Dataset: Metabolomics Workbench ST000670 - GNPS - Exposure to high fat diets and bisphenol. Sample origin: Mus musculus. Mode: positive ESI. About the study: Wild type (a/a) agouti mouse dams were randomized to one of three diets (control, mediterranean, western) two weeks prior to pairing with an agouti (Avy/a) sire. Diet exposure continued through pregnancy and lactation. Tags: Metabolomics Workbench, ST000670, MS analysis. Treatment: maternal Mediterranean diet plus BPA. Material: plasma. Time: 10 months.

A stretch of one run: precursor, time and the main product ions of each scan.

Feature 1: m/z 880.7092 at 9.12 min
880.7153 (999)
873.7111 (210)
184.0732 (152)
872.7087 (101)
786.6004 (23)
877.8962 (9)
551.5020 (7)
873.2567 (5)

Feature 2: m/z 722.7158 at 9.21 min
686.6404 (999)
722.7107 (527)
607.5660 (91)
369.3501 (79)
59.0621 (72)
686.5358 (36)
581.5394 (34)
705.5165 (28)
579.5346 (26)
705.5898 (22)

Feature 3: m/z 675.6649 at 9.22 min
640.6280 (999)
360.3523 (770)
675.6659 (239)
658.6378 (38)

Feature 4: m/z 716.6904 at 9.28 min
716.6898 (999)
711.5673 (679)
59.0627 (442)
703.6941 (61)
343.2227 (37)

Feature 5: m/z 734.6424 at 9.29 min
716.6899 (999)
184.0726 (376)
734.6393 (336)
711.5701 (163)
369.3519 (128)
716.5298 (23)
703.6908 (21)
616.1771 (20)

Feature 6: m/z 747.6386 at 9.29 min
734.5667 (999)
747.6300 (579)
716.6896 (266)
734.6400 (246)
184.0738 (207)
88.1126 (131)
687.6335 (70)
369.3509 (64)
681.6235 (56)
59.0627 (53)
640.6201 (37)
89.1160 (36)
734.7130 (28)
711.5732 (27)
671.5759 (25)
734.6791 (24)
88.0773 (24)

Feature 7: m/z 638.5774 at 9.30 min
367.3377 (999)
621.3108 (245)
620.6022 (125)
339.2885 (62)
367.1991 (54)
509.1815 (50)
187.1498 (46)
255.2094 (45)
241.2024 (43)
368.3250 (43)
259.2408 (36)
159.1129 (34)
367.2491 (32)
145.0973 (30)
173.1312 (29)
213.1702 (24)
147.1169 (20)

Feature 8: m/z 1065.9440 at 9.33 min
391.2846 (999)
640.6290 (643)
759.5720 (391)
1065.9420 (339)
675.6648 (256)
149.0225 (106)
279.1595 (66)
184.0742 (46)
360.3516 (41)
167.0336 (36)
760.5871 (31)
261.1477 (25)
1048.8704 (25)
658.6393 (24)

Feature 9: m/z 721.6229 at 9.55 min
721.6221 (999)
708.6281 (165)
59.0623 (107)
685.5458 (106)
580.5368 (62)
369.3520 (56)
616.1745 (43)
708.5682 (29)
451.2188 (26)
551.3265 (22)
184.0722 (19)
673.5486 (19)
370.3587 (18)
663.4373 (18)
708.5074 (17)
295.2273 (17)
708.4011 (15)
607.3895 (14)
367.3391 (13)
453.4370 (13)
709.5534 (13)
719.3331 (12)
685.4247 (12)
369.3791 (10)
685.6183 (10)
579.5433 (9)
649.1407 (8)
708.6912 (8)
463.4144 (8)
709.5707 (7)
663.5732 (7)
708.2708 (7)
607.4108 (7)
580.5647 (7)
708.4370 (6)
708.7299 (6)

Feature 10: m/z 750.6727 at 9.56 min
750.6725 (999)
721.6220 (690)
721.4764 (407)
88.1125 (256)
580.5371 (61)
721.5706 (58)
721.5319 (37)
685.5436 (25)
685.5740 (23)
679.1475 (23)
451.2180 (22)
708.7412 (21)
708.6097 (19)
617.1813 (19)
715.6269 (16)
733.7003 (14)
715.5905 (14)

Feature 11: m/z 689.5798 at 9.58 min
687.5672 (999)
689.5837 (938)
413.2671 (399)
369.3517 (305)
319.2251 (106)
370.3567 (85)
305.2425 (71)
687.4843 (54)
503.3078 (48)
687.7053 (44)
687.6861 (38)
407.3280 (37)
371.3552 (27)
301.1435 (24)
391.2775 (22)
425.3336 (21)

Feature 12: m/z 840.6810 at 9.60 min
817.6147 (999)
812.6158 (260)
808.5811 (130)
817.7162 (122)
782.5740 (86)
184.0730 (70)
786.6060 (65)
599.5018 (56)
543.4391 (44)
812.6832 (32)
800.5164 (23)
823.6826 (22)
519.4454 (22)
450.3582 (21)

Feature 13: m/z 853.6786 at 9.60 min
840.6955 (999)
817.6132 (626)
853.6884 (602)
812.6153 (283)
840.6277 (281)
782.5732 (180)
543.4426 (166)
808.5934 (165)
599.5029 (128)
840.7954 (125)
817.6808 (115)
840.5488 (102)
817.7199 (95)
763.5092 (75)
184.0725 (75)
567.4976 (70)
840.5145 (62)
823.6730 (62)
759.5717 (56)
569.4534 (49)
823.6841 (47)
812.7106 (45)
781.5015 (44)
545.4514 (42)
775.5518 (41)
793.6077 (38)
59.0631 (38)
817.5248 (36)
532.4371 (31)
597.4922 (28)
848.5036 (26)
836.6556 (26)
835.7904 (26)
800.5131 (26)
511.3787 (26)
786.6096 (25)

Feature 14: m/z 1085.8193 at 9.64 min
874.7276 (999)
1085.8323 (943)
799.5148 (483)
219.1737 (220)
743.4517 (107)
184.0731 (98)
564.3438 (70)
686.3852 (49)
362.1739 (49)
798.5077 (44)
632.3361 (38)
742.4457 (38)
815.7064 (38)
787.6050 (37)
1012.7410 (37)
688.3960 (35)
782.5107 (35)
581.3457 (34)
580.3384 (34)
525.2836 (31)
217.1589 (30)
524.2752 (30)
687.3869 (26)
874.5728 (22)

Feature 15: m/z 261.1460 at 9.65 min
177.0443 (999)
158.0142 (748)
98.9753 (747)
195.0182 (708)
141.0031 (544)
116.9837 (517)
134.9931 (476)
159.0510 (443)
196.0193 (423)
219.0694 (404)
201.0602 (387)
177.0085 (337)
159.0159 (332)
201.0298 (290)
220.0999 (289)
219.0433 (274)
99.9827 (263)
140.0005 (254)
153.0061 (241)
201.0193 (221)
178.0636 (208)
196.0542 (205)
158.9976 (197)
195.0542 (191)
238.0703 (181)
237.0262 (180)
56.9668 (177)
217.0035 (172)
200.0581 (166)
197.0947 (164)
195.0630 (164)
178.0174 (156)
117.9920 (127)
226.1429 (117)
99.9966 (117)
219.0322 (115)

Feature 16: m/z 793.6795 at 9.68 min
793.6820 (999)
780.5479 (847)
780.6661 (152)
59.0620 (123)
721.4747 (119)
745.6218 (108)
623.5030 (106)
597.4854 (101)
760.5790 (70)
567.4370 (63)
763.6249 (52)
679.5748 (37)
780.7564 (31)
297.1492 (28)
575.4980 (28)
735.5677 (27)
353.2097 (25)
184.0714 (22)
493.3417 (21)
733.5483 (19)
511.3792 (19)
780.7250 (18)

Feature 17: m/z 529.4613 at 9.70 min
529.4565 (999)
150.0270 (401)
149.0236 (385)
151.0269 (328)
393.2928 (280)
393.2283 (142)
281.1696 (105)
487.4526 (89)
219.1767 (85)
168.0356 (81)
512.3608 (81)
211.0858 (78)
235.1831 (55)
179.1041 (54)
280.1618 (45)
191.0665 (37)
102.1256 (36)
175.1162 (36)
167.0705 (35)
235.1673 (34)
85.1036 (33)
151.0527 (33)
203.1261 (13)
167.0368 (12)

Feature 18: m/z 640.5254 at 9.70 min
529.4593 (999)
623.5092 (652)
567.4388 (641)
640.5293 (575)
297.1505 (388)
241.0856 (353)
393.2953 (315)
353.2096 (273)
313.2878 (173)
199.0750 (173)
529.3755 (169)
511.3835 (124)
393.2381 (121)
469.2354 (106)
255.1373 (96)
367.3533 (94)
638.5865 (93)
235.1669 (91)
149.0250 (90)
487.4515 (81)
221.1156 (73)
219.1744 (72)
623.4673 (61)
151.0293 (60)
179.1076 (49)
353.1932 (46)
81.0720 (44)
158.1038 (31)
623.5537 (31)
150.0250 (30)
529.5131 (28)
527.7673 (28)
473.3488 (27)
353.2397 (23)
314.2803 (22)

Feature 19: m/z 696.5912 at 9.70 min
640.6285 (999)
623.5064 (699)
567.4448 (367)
581.5416 (360)
696.5849 (310)
241.0877 (277)
297.1472 (258)
353.2081 (205)
640.5275 (197)
529.4621 (162)
199.0742 (126)
255.1369 (98)
353.2220 (96)
511.3801 (87)
622.6243 (84)
679.5585 (83)
297.1672 (55)
580.5341 (41)
393.2892 (34)
679.6093 (33)
640.6743 (32)
529.4319 (29)
195.0720 (24)
640.3585 (22)
640.1549 (22)

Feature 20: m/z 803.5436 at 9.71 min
413.2664 (999)
803.5447 (413)
623.4993 (215)
581.5386 (147)
696.5913 (133)
640.6264 (120)
297.1477 (78)
785.7456 (72)
353.2116 (52)
184.0725 (35)
241.0854 (34)
679.5577 (31)
369.3537 (31)
696.5475 (29)
529.4653 (23)
199.0780 (22)
579.5241 (22)
567.4517 (22)
696.6578 (21)
511.3827 (21)
255.1393 (21)
743.4283 (20)

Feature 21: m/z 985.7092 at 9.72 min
985.7103 (999)
964.7305 (371)
981.7598 (103)
963.7302 (27)
656.4949 (27)
291.2316 (25)
655.4937 (19)
677.4742 (17)
982.2727 (15)
982.5520 (8)
292.2354 (7)

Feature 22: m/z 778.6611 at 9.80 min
778.6614 (999)
743.6198 (686)
761.6317 (239)
491.3380 (230)
515.4119 (148)
271.0479 (83)
617.1743 (79)
507.4384 (67)
329.2145 (57)
255.0517 (52)
239.0581 (49)
507.3300 (47)
479.3029 (43)
731.5904 (42)
289.0574 (38)
532.4451 (37)
535.4687 (34)
521.4584 (27)
760.7546 (23)
88.1126 (22)
522.5266 (20)
532.3871 (19)
760.6501 (18)
227.0226 (18)
533.4538 (16)
243.0166 (16)
579.5244 (16)
776.1672 (15)
540.5317 (15)
519.4338 (15)
473.3307 (14)

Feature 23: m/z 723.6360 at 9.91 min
369.3517 (999)
723.6391 (508)
682.6108 (222)
59.0625 (110)
367.3390 (85)
385.3496 (79)
665.5891 (44)
665.4672 (35)
243.2121 (32)
161.1325 (29)
287.2776 (29)
147.1169 (26)
259.2466 (25)
608.5709 (24)
233.2310 (23)
705.7338 (20)

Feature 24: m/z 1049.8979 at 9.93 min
1049.9003 (999)
973.7263 (579)
184.0731 (126)
1031.9026 (37)
669.4796 (13)

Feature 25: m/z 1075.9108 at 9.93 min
1075.9160 (999)
1049.8994 (171)
184.0734 (125)
1057.9235 (18)
795.6735 (17)
793.6567 (13)
1049.7308 (8)
1031.9050 (7)
973.7291 (7)
1072.4688 (6)

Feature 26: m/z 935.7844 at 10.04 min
935.7805 (999)
863.6934 (281)
59.0629 (105)
762.5983 (45)
197.0805 (42)
917.8356 (29)
863.7424 (28)
863.8431 (20)
918.7659 (12)
599.5040 (11)
863.7725 (10)
545.5451 (9)
863.6030 (9)
237.1111 (8)
864.6413 (7)
863.5377 (7)

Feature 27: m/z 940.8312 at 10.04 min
940.8231 (999)
935.7762 (591)
88.1131 (176)
577.5186 (67)
863.7027 (62)
863.6759 (30)
619.5266 (15)
935.6710 (15)
641.5183 (15)
935.6987 (14)
603.5379 (13)

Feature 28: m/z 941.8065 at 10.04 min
935.7790 (999)
88.1128 (742)
577.5165 (577)
578.5175 (229)
625.5191 (153)
863.6893 (138)
938.6906 (118)
641.5162 (101)
642.5264 (95)
924.7731 (86)
938.6516 (85)
875.7242 (79)
667.5273 (78)
89.1160 (67)
923.7733 (59)
339.2888 (55)
88.0771 (51)

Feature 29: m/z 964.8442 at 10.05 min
941.6983 (999)
941.8255 (280)
940.8186 (139)
88.1131 (81)
935.7783 (42)
577.5208 (30)
59.0627 (22)
653.5481 (22)

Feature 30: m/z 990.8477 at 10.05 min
990.8447 (999)
964.8164 (194)
88.1133 (142)
964.7419 (68)
941.7009 (52)
941.8281 (14)
965.6984 (11)
601.5212 (8)
973.7908 (8)
987.6733 (7)
88.0767 (7)
940.7907 (7)
679.5557 (7)
627.5378 (6)
653.5475 (5)
656.4880 (5)

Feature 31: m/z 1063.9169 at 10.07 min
1063.9135 (999)
1004.8238 (290)
184.0738 (164)
994.7812 (109)
1004.7128 (41)
1003.7198 (19)
783.6711 (17)
1045.9209 (13)
978.7441 (12)
781.6571 (11)
647.5068 (11)
977.7606 (10)
673.5244 (8)
1046.6741 (6)
1060.5294 (6)

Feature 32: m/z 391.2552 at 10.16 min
149.0237 (999)
167.0343 (133)
279.1594 (55)
71.0873 (31)
57.0719 (21)

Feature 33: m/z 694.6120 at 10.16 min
149.0237 (999)
579.5339 (974)
694.6095 (812)
677.5861 (225)
391.2851 (166)
457.3654 (74)
153.0902 (59)
167.0335 (53)
279.1625 (49)
191.1803 (46)
485.3973 (44)
471.3892 (38)
265.2522 (37)
219.1384 (35)
247.2437 (30)
205.1238 (29)
135.0808 (26)
137.1336 (24)
205.1926 (24)
121.0292 (23)
417.3327 (22)
123.1150 (21)

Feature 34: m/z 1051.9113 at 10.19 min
1051.9152 (999)
951.7413 (384)
184.0732 (123)
795.6748 (17)
647.5020 (16)

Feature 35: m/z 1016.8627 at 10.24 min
996.7994 (999)
1016.8563 (430)
649.5169 (356)
651.5342 (131)
88.1131 (74)
979.7728 (69)
697.5146 (27)
675.5331 (26)
699.5411 (22)
996.9418 (22)

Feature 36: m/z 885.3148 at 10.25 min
877.7241 (999)
580.8284 (856)
612.8867 (411)
581.8357 (378)
579.8232 (214)
613.8918 (169)
563.5029 (139)
611.8795 (122)
866.8364 (119)
867.8384 (79)
564.5062 (58)
575.5042 (49)
582.8365 (47)
264.2682 (40)
868.7469 (36)
585.4874 (32)
610.9111 (28)
599.4988 (25)
589.5135 (22)
587.5016 (22)
561.4925 (21)

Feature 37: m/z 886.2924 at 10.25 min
886.2968 (999)
581.8354 (600)
613.8932 (273)
580.8284 (216)
612.8859 (109)
582.8365 (54)
877.7239 (50)
884.2814 (37)
867.8316 (31)
884.7686 (31)
579.8252 (29)
563.5041 (22)
614.8971 (19)
564.5035 (19)
611.8850 (13)
868.8350 (13)

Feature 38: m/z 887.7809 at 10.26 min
581.8336 (999)
887.7722 (674)
613.8893 (615)
582.8378 (163)
580.8272 (140)
885.2891 (137)
614.8945 (85)
612.8877 (78)
885.7785 (63)
59.0630 (43)
786.6058 (34)
867.8271 (34)
563.5034 (32)
885.7492 (31)
564.5098 (31)
583.8456 (30)
601.5182 (27)
615.8916 (24)
565.5136 (24)
588.5084 (24)
582.2318 (23)
877.7354 (22)
579.8303 (20)

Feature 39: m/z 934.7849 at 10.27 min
930.7515 (999)
916.8490 (989)
934.7875 (578)
612.6042 (185)
930.8301 (158)
264.2691 (108)
901.7281 (66)
613.5189 (59)
589.5212 (49)
917.7607 (34)
916.7424 (29)
630.6141 (25)
625.5138 (24)
901.7751 (20)

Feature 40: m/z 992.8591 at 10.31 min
992.8624 (999)
913.7968 (162)
88.1129 (136)
903.7410 (10)
989.6765 (8)
